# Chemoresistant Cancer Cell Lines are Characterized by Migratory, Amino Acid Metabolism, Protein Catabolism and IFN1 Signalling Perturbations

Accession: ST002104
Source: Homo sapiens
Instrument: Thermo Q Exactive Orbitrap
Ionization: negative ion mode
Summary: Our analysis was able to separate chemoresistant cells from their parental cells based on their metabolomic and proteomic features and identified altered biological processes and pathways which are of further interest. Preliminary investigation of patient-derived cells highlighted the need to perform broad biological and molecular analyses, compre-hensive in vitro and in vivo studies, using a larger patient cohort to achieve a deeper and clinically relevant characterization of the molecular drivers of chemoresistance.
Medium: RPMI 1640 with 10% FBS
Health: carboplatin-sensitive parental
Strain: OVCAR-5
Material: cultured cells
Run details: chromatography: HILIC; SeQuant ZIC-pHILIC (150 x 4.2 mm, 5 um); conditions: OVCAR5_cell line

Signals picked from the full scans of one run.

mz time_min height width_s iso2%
201.0377 13.56 5.7e5 16 -
245.1252 13.56 4.8e5 14 -
346.0552 13.56 2.8e5 21 -
153.0167 13.58 2.0e6 18 -
149.0452 13.58 5.6e5 19 -
368.1080 13.58 5.1e5 16 -
101.0241 13.59 9.0e5 18 -
842.1636 13.59 7.2e5 12 -
245.0274 13.59 6.7e5 17 -
330.0803 13.59 4.6e5 15 -
87.0084 13.59 4.5e5 14 -
306.0760 13.59 2.8e5 48 -
269.0875 13.59 2.4e5 12 -
684.0824 13.62 2.3e6 15 8
562.0345 13.62 6.3e5 16 -
140.0714 13.62 4.7e5 12 -
205.8675 13.62 3.8e5 14 -
121.0405 13.62 3.6e5 19 -
218.0489 13.62 3.6e5 13 -
724.0754 13.65 7.2e5 13 -
205.8003 13.68 2.7e5 14 -
369.1202 13.76 1.3e6 10 -
172.0095 13.76 3.0e5 13 -
368.1243 13.76 2.6e5 13 -
242.0793 13.76 2.6e5 13 -
207.0035 13.79 4.5e5 15 -
214.9700 13.79 3.8e5 14 -
552.0056 13.79 2.7e5 18 -
302.1003 13.79 2.4e5 12 -
402.0773 13.80 2.1e6 12 -
197.0216 13.80 1.6e6 13 -
254.9882 13.80 6.2e5 14 -
530.0244 13.80 4.6e5 13 -
276.9700 13.80 3.9e5 10 -
307.8666 13.80 3.9e5 14 -
575.1976 13.80 2.7e5 6 -
280.9669 13.80 2.6e5 10 -
340.0770 13.82 2.1e6 13 -
371.1359 13.82 2.1e6 8 -
362.0593 13.82 5.8e5 12 -
